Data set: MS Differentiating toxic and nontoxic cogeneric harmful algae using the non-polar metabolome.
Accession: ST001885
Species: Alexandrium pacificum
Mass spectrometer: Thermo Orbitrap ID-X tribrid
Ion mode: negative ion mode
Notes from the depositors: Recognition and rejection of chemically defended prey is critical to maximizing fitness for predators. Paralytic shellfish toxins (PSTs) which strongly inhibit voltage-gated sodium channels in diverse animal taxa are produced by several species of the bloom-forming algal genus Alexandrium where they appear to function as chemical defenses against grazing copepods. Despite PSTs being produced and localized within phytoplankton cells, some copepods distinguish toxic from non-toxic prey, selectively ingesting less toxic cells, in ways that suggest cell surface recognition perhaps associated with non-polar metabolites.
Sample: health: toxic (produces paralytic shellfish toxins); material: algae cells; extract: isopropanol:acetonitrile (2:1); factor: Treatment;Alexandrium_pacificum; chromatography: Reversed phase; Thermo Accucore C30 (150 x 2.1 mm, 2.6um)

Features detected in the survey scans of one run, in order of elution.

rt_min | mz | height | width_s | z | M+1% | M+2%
7.04 | 945.683 | 2.6e5 | 4 | 1 | 84 | -
7.04 | 748.403 | 2.3e5 | 4 | 1 | 30 | -
7.05 | 1185.784 | 3.5e5 | 3 | 1 | 79 | 31
7.05 | 831.709 | 1.6e5 | 3 | 1 | 63 | -
7.05 | 1147.765 | 1.1e5 | 4 | 1 | 79 | -
7.06 | 975.751 | 1.3e5 | 4 | 1 | 54 | -
7.07 | 1028.791 | 4.2e5 | 4 | 1 | 61 | 25
7.07 | 924.731 | 1.2e5 | 5 | 1 | 67 | -
7.07 | 949.736 | 1.1e5 | 5 | - | - | -
7.09 | 1111.768 | 4.3e5 | 3 | 1 | 71 | 35
7.09 | 1148.809 | 1.6e5 | 3 | 1 | 75 | -
7.09 | 1099.732 | 1.3e5 | 3 | - | - | -
7.09 | 1122.794 | 1.3e5 | 4 | - | - | -
7.09 | 1840.463 | 1.2e5 | 3 | 1 | 145 | -
7.09 | 954.754 | 1.2e5 | 3 | - | - | -
7.10 | 958.751 | 1.5e5 | 3 | 1 | 53 | -
7.10 | 1057.760 | 1.4e5 | 2 | 1 | 49 | -
7.10 | 789.771 | 1.1e5 | 9 | 1 | 72 | -
7.10 | 1034.788 | 3.9e5 | 3 | 1 | 58 | 23
7.10 | 1137.783 | 1.8e5 | 4 | 1 | 71 | 35
7.11 | 713.574 | 5.8e5 | 3 | 1 | 44 | -
7.11 | 712.578 | 1.6e5 | 3 | - | - | -
7.11 | 1263.830 | 1.1e5 | 3 | 1 | 90 | -
7.12 | 933.756 | 4.1e5 | 3 | 1 | 60 | 23
7.12 | 926.746 | 1.8e5 | 4 | 1 | 78 | -
7.13 | 609.594 | 3.4e5 | 3 | 1 | 35 | -
7.13 | 887.783 | 1.5e5 | 4 | 1 | 64 | -
7.13 | 881.725 | 1.1e5 | 4 | 1 | 59 | -
7.14 | 957.725 | 1.3e5 | 3 | 1 | 69 | -
7.14 | 1060.804 | 1.3e5 | 3 | 1 | 60 | -
7.15 | 1060.768 | 2.1e5 | 4 | 1 | 63 | 30
7.15 | 759.760 | 1.7e5 | 9 | - | - | -
7.16 | 1037.780 | 1.6e5 | 4 | 1 | 62 | -
7.16 | 1162.826 | 1.6e5 | 4 | 1 | 63 | 32
7.16 | 913.798 | 1.2e5 | 4 | 1 | 54 | -
7.19 | 1565.931 | 3.0e5 | 3 | 1 | 84 | 56
7.19 | 982.744 | 1.5e5 | 7 | - | - | -
7.22 | 981.741 | 2.1e5 | 7 | - | - | -
7.22 | 955.725 | 1.2e5 | 7 | 1 | 57 | -
7.23 | 922.402 | 4.7e5 | 4 | 1 | 49 | 10
7.23 | 1108.854 | 2.1e5 | 4 | 1 | 70 | 23
7.23 | 1067.827 | 1.3e5 | 4 | - | - | -
7.23 | 1041.720 | 1.3e5 | 4 | 1 | 80 | -
7.23 | 158.975 | 4.1e5 | 5 | - | - | -
7.23 | 1465.900 | 1.9e5 | 3 | 1 | 84 | 38
7.25 | 928.762 | 1.4e5 | 4 | 1 | 54 | -
7.27 | 1385.943 | 3.0e5 | 4 | 1 | 70 | 33
7.27 | 1624.150 | 1.8e5 | 4 | 1 | 109 | 66
7.27 | 780.673 | 1.3e5 | 4 | 1 | 55 | -
7.28 | 1082.838 | 3.3e5 | 5 | 1 | 79 | 28
7.28 | 1056.822 | 1.3e5 | 4 | 1 | 89 | -
7.29 | 1113.783 | 2.8e5 | 4 | 1 | 60 | 26
7.30 | 978.777 | 1.5e5 | 4 | 1 | 73 | -
7.31 | 1051.796 | 1.0e5 | 4 | - | - | -
7.32 | 1139.799 | 1.2e5 | 4 | 1 | 62 | -
7.33 | 1383.928 | 3.9e5 | 4 | 1 | 81 | -
7.33 | 776.434 | 1.3e5 | 4 | 1 | 42 | -
7.36 | 248.961 | 5.3e5 | 16 | - | - | -
7.36 | 878.746 | 1.7e5 | 3 | 1 | 69 | -
7.36 | 593.082 | 1.2e5 | 16 | - | - | -
7.36 | 797.631 | 1.1e5 | 3 | - | - | -
7.36 | 1096.854 | 2.1e5 | 4 | 1 | 71 | 28
7.37 | 1537.167 | 1.6e5 | 4 | 1 | 83 | 38
7.39 | 1523.055 | 2.7e5 | 6 | 1 | 104 | 47
7.39 | 1011.772 | 1.4e5 | 3 | 1 | 76 | -
7.39 | 1449.114 | 1.1e5 | 4 | - | - | -
7.40 | 1450.118 | 1.7e5 | 4 | 1 | 52 | -
7.40 | 873.683 | 1.2e5 | 4 | 1 | 51 | -
7.45 | 231.932 | 1.3e5 | 5 | - | - | -
7.46 | 1108.854 | 1.5e5 | 4 | 1 | 69 | -
7.48 | 1588.086 | 1.2e5 | 4 | 1 | 100 | 73
7.48 | 1453.932 | 1.1e5 | 3 | 1 | 89 | 54
7.49 | 1411.959 | 1.4e5 | 4 | 1 | 102 | -
7.50 | 1635.166 | 1.2e5 | 5 | 1 | 108 | 66
7.51 | 904.762 | 1.4e5 | 4 | 1 | 43 | -
7.51 | 930.778 | 1.1e5 | 3 | 1 | 74 | -
7.52 | 880.741 | 4.8e5 | 4 | 1 | 61 | 20
7.53 | 1488.053 | 1.5e5 | 4 | 1 | 94 | 64
7.54 | 950.433 | 2.0e5 | 3 | 1 | 49 | -
7.56 | 1514.069 | 1.5e5 | 4 | 1 | 117 | 55
7.61 | 1451.130 | 2.0e5 | 4 | 1 | 92 | 56
7.61 | 1477.146 | 3.8e5 | 4 | 1 | 114 | 61
7.61 | 1503.161 | 2.0e5 | 3 | 1 | 105 | 56
7.62 | 906.778 | 2.0e5 | 4 | 1 | 62 | -
7.66 | 1540.085 | 1.4e5 | 4 | 1 | 81 | 63
7.67 | 1502.070 | 1.4e5 | 4 | 1 | 85 | 54
7.70 | 1616.116 | 1.1e5 | 3 | 1 | 86 | 49
7.71 | 1019.844 | 2.4e5 | 4 | 1 | 75 | 36
7.73 | 945.720 | 1.2e5 | 3 | 1 | 58 | -
7.75 | 995.735 | 2.8e5 | 4 | 1 | 67 | 24
7.80 | 1516.085 | 5.2e5 | 4 | 1 | 82 | 44
7.82 | 1542.101 | 1.2e5 | 5 | 1 | 90 | 42
7.86 | 384.935 | 1.2e5 | 5 | - | - | -
7.87 | 683.032 | 1.0e5 | 7 | - | - | -
7.92 | 1530.100 | 1.1e5 | 6 | 1 | 122 | 69
7.93 | 1618.153 | 1.1e5 | 4 | 1 | 109 | 46
7.94 | 1645.173 | 2.4e5 | 4 | 1 | 55 | -
7.94 | 1519.192 | 1.4e5 | 4 | 1 | 85 | 47
7.95 | 747.609 | 1.7e5 | 4 | - | - | -
7.96 | 748.616 | 1.5e5 | 4 | 1 | 63 | -
8.04 | 1644.169 | 2.5e5 | 4 | - | - | -
8.06 | 351.008 | 1.1e5 | 8 | - | - | -
8.07 | 1544.117 | 1.2e5 | 5 | 1 | 97 | 50
8.20 | 384.935 | 2.1e5 | 9 | - | - | -
8.21 | 452.923 | 1.4e5 | 5 | - | - | -
8.21 | 593.082 | 1.3e5 | 30 | - | - | -
8.26 | 257.052 | 2.5e5 | 7 | - | - | -
8.26 | 949.751 | 1.7e5 | 4 | 1 | 63 | -
8.27 | 345.104 | 3.5e5 | 95 | 1 | 11 | -
8.27 | 419.032 | 1.4e5 | 154 | - | - | -
8.28 | 479.091 | 1.8e5 | 8 | - | - | -
8.29 | 405.071 | 1.3e5 | 10 | - | - | -
8.29 | 437.043 | 1.2e5 | 6 | - | - | -
8.31 | 844.595 | 1.3e5 | 3 | - | - | -
8.32 | 276.992 | 1.2e5 | 145 | - | - | -
8.38 | 469.030 | 1.5e5 | 201 | - | - | -
8.39 | 368.999 | 1.0e5 | 19 | - | - | -
8.40 | 520.911 | 1.8e5 | 6 | - | - | -
8.41 | 326.988 | 1.1e5 | 87 | - | - | -
8.41 | 408.992 | 1.0e5 | 51 | - | - | -
8.42 | 537.018 | 1.3e5 | 114 | - | - | -
8.50 | 174.956 | 1.2e5 | 114 | - | - | -
8.51 | 397.889 | 1.1e5 | 44 | - | - | -
8.52 | 1011.749 | 1.1e5 | 4 | 1 | 68 | -
8.52 | 376.985 | 1.0e5 | 95 | - | - | -
8.59 | 520.911 | 2.1e5 | 6 | - | - | -
8.59 | 588.897 | 1.1e5 | 6 | - | - | -
8.68 | 405.017 | 1.7e5 | 176 | - | - | -
8.68 | 259.002 | 1.6e5 | 170 | - | - | -
8.69 | 437.023 | 1.5e5 | 199 | - | - | -
8.71 | 308.998 | 1.7e5 | 158 | - | - | -
8.74 | 323.013 | 1.5e5 | 122 | - | - | -
8.75 | 358.994 | 1.6e5 | 106 | - | - | -
8.79 | 316.948 | 5.0e5 | 62 | - | - | -
8.80 | 384.935 | 4.1e5 | 22 | - | - | -
8.80 | 341.004 | 2.0e5 | 170 | - | - | -
8.80 | 374.906 | 1.2e5 | 9 | - | - | -
8.81 | 520.911 | 2.3e5 | 9 | - | - | -
8.81 | 588.897 | 1.3e5 | 9 | - | - | -
8.87 | 1337.869 | 1.9e5 | 5 | 1 | 117 | 56
8.87 | 257.052 | 1.4e5 | 13 | - | - | -
8.89 | 180.973 | 3.6e5 | 13 | - | - | -
9.00 | 218.989 | 1.1e5 | 75 | - | - | -
9.02 | 533.043 | 1.2e5 | 43 | - | - | -
9.04 | 588.897 | 2.6e5 | 8 | - | - | -
9.04 | 158.975 | 2.0e5 | 19 | - | - | -
9.04 | 341.145 | 1.6e5 | 97 | - | - | -
9.04 | 510.883 | 1.2e5 | 10 | - | - | -
9.05 | 452.923 | 5.1e5 | 22 | - | - | -
9.07 | 250.995 | 1.2e5 | 245 | - | - | -
9.09 | 368.999 | 1.1e5 | 22 | - | - | -
9.11 | 547.022 | 1.0e5 | 166 | - | - | -
9.14 | 226.995 | 1.2e5 | 166 | - | - | -
9.17 | 242.987 | 1.2e5 | 30 | - | - | -
9.17 | 551.034 | 1.1e5 | 65 | - | - | -
9.17 | 520.911 | 3.0e5 | 20 | - | - | -
9.18 | 374.906 | 1.3e5 | 22 | - | - | -
9.20 | 442.894 | 1.5e5 | 19 | - | - | -
9.30 | 387.026 | 1.5e5 | 169 | - | - | -
9.31 | 467.014 | 1.1e5 | 232 | - | - | -
9.35 | 449.023 | 1.0e5 | 109 | - | - | -
9.38 | 501.036 | 1.1e5 | 121 | - | - | -
9.40 | 204.989 | 1.3e5 | 159 | - | - | -
9.40 | 218.989 | 1.0e5 | 33 | - | - | -
9.43 | 431.012 | 1.1e5 | 13 | - | - | -
9.44 | 487.020 | 1.7e5 | 183 | - | - | -
9.46 | 353.004 | 1.1e5 | 45 | - | - | -
9.48 | 551.037 | 1.4e5 | 8 | - | - | -
9.49 | 583.038 | 1.2e5 | 155 | - | - | -
9.52 | 336.993 | 1.1e5 | 4 | - | - | -
9.61 | 551.037 | 1.5e5 | 8 | - | - | -
9.67 | 435.007 | 1.1e5 | 56 | - | - | -
9.68 | 332.998 | 1.1e5 | 171 | - | - | -
9.68 | 368.999 | 1.0e5 | 37 | - | - | -
9.70 | 551.037 | 1.6e5 | 7 | 1 | 32 | -
9.70 | 483.009 | 1.2e5 | 141 | - | - | -
9.70 | 440.998 | 1.1e5 | 145 | - | - | -
9.80 | 551.037 | 1.4e5 | 13 | - | - | -
9.83 | 473.005 | 1.4e5 | 159 | - | - | -
9.84 | 593.082 | 2.3e5 | 50 | - | - | -
9.84 | 519.027 | 1.4e5 | 163 | - | - | -
9.86 | 601.029 | 1.3e5 | 185 | - | - | -
9.87 | 455.014 | 1.7e5 | 189 | - | - | -
9.89 | 423.007 | 1.7e5 | 175 | - | - | -
9.90 | 291.008 | 1.6e5 | 168 | - | - | -
9.95 | 385.010 | 1.0e5 | 165 | - | - | -
9.99 | 505.011 | 1.4e5 | 161 | - | - | -
10.00 | 465.018 | 1.2e5 | 165 | - | - | -
10.03 | 451.002 | 1.1e5 | 151 | - | - | -
10.06 | 1665.958 | 1.8e5 | 310 | - | - | -
10.06 | 569.022 | 1.2e5 | 118 | - | - | -
10.06 | 268.986 | 1.2e5 | 124 | - | - | -
10.06 | 633.036 | 1.2e5 | 137 | - | - | -
10.18 | 300.992 | 1.2e5 | 87 | - | - | -
10.21 | 631.040 | 1.1e5 | 23 | - | - | -
10.22 | 565.047 | 1.0e5 | 9 | - | - | -
10.66 | 500.853 | 1.2e5 | 66 | - | - | -
10.98 | 248.961 | 4.8e5 | 12 | - | - | -
11.01 | 645.056 | 1.0e5 | 75 | - | - | -
11.02 | 623.113 | 1.1e5 | 67 | - | - | -
11.07 | 306.919 | 1.7e5 | 101 | - | - | -
11.08 | 772.802 | 1.5e5 | 83 | - | - | -
11.11 | 659.071 | 1.2e5 | 87 | - | - | -
11.14 | 580.865 | 1.3e5 | 74 | - | - | -
11.21 | 714.844 | 3.6e5 | 82 | 1 | 16 | -
11.23 | 568.839 | 1.2e5 | 95 | - | - | -
11.24 | 248.961 | 4.9e5 | 9 | - | - | -
11.31 | 238.932 | 1.2e5 | 43 | - | - | -
11.33 | 578.868 | 3.8e5 | 95 | - | - | -
11.35 | 646.856 | 3.9e5 | 89 | 1 | 11 | 32
11.35 | 512.879 | 1.3e5 | 88 | - | - | -
11.40 | 704.815 | 1.4e5 | 89 | - | - | -
11.49 | 442.894 | 2.9e5 | 100 | - | - | -
11.52 | 716.841 | 1.2e5 | 61 | - | - | -
11.54 | 840.790 | 1.2e5 | 73 | - | - | -
11.60 | 782.831 | 2.9e5 | 80 | - | - | -
11.61 | 248.961 | 5.3e5 | 24 | - | - | -
11.61 | 636.827 | 1.4e5 | 82 | - | - | -
11.63 | 510.882 | 3.4e5 | 94 | - | - | -
11.64 | 374.906 | 2.2e5 | 96 | - | - | -
11.69 | 918.806 | 1.8e5 | 42 | 1 | 32 | -
11.69 | 986.794 | 1.3e5 | 8 | 1 | 40 | -
11.69 | 753.852 | 1.1e5 | 5 | - | - | -
11.69 | 784.828 | 1.1e5 | 54 | - | - | -
11.69 | 850.819 | 2.3e5 | 65 | 1 | 19 | -
11.71 | 226.995 | 1.1e5 | 10 | - | - | -
11.71 | 923.821 | 1.1e5 | 8 | - | - | -
11.71 | 855.833 | 1.0e5 | 6 | - | - | -
11.72 | 391.001 | 1.7e5 | 7 | - | - | -
11.72 | 519.027 | 1.2e5 | 8 | - | - | -
11.72 | 218.989 | 1.2e5 | 55 | - | - | -
11.72 | 241.011 | 1.2e5 | 7 | - | - | -
11.72 | 827.356 | 1.1e5 | 6 | - | - | -
11.73 | 844.595 | 3.0e5 | 3 | - | - | -
11.73 | 373.010 | 2.6e5 | 4 | - | - | -
11.73 | 367.264 | 2.3e5 | 2 | - | - | -
11.73 | 487.020 | 2.1e5 | 6 | - | - | -
11.73 | 455.014 | 2.0e5 | 5 | - | - | -
11.73 | 405.017 | 1.8e5 | 7 | - | - | -
11.73 | 355.019 | 1.8e5 | 8 | - | - | -
11.73 | 429.267 | 1.8e5 | 3 | - | - | -
11.73 | 259.002 | 1.8e5 | 11 | - | - | -
11.73 | 469.030 | 1.7e5 | 6 | - | - | -
11.73 | 345.104 | 1.4e5 | 3 | - | - | -
11.73 | 323.013 | 1.4e5 | 12 | - | - | -
11.73 | 368.999 | 1.3e5 | 6 | - | - | -
11.73 | 387.026 | 1.3e5 | 10 | - | - | -
11.73 | 465.018 | 1.2e5 | 7 | - | - | -
11.73 | 194.989 | 1.2e5 | 11 | - | - | -
11.73 | 547.022 | 1.1e5 | 4 | - | - | -
11.73 | 351.008 | 1.1e5 | 7 | - | - | -
11.73 | 583.038 | 1.1e5 | 6 | - | - | -
11.73 | 547.059 | 1.0e5 | 5 | - | - | -
11.74 | 826.854 | 3.0e5 | 6 | - | - | -
11.74 | 1234.779 | 1.1e5 | 5 | - | - | -
11.75 | 928.835 | 6.1e5 | 7 | 1 | 18 | -
11.75 | 996.823 | 4.5e5 | 7 | - | - | -
11.75 | 758.866 | 3.1e5 | 6 | - | - | -
11.75 | 1132.798 | 2.4e5 | 6 | 1 | 28 | -
11.75 | 962.829 | 2.3e5 | 6 | - | - | -
11.75 | 894.841 | 2.1e5 | 5 | - | - | -
11.75 | 1030.817 | 1.8e5 | 6 | - | - | -
11.75 | 1268.773 | 1.5e5 | 4 | - | - | -
11.75 | 1098.804 | 1.2e5 | 6 | - | - | -
11.75 | 821.840 | 1.0e5 | 7 | - | - | -
11.76 | 1064.810 | 2.9e5 | 6 | 1 | 28 | -
11.76 | 690.879 | 2.2e5 | 7 | - | - | -
11.76 | 622.891 | 1.3e5 | 3 | - | - | -
11.76 | 787.846 | 1.2e5 | 7 | - | - | -
11.77 | 1166.792 | 1.2e5 | 4 | - | - | -
11.78 | 1200.785 | 1.4e5 | 7 | - | - | -
11.79 | 180.973 | 3.0e5 | 9 | - | - | -
11.82 | 662.841 | 1.2e5 | 4 | - | - | -
11.82 | 798.817 | 1.1e5 | 3 | - | - | -
11.82 | 594.854 | 1.1e5 | 4 | - | - | -
11.83 | 458.880 | 1.2e5 | 4 | - | - | -
11.83 | 526.868 | 1.2e5 | 4 | - | - | -
11.91 | 200.859 | 1.3e5 | 3 | - | - | -
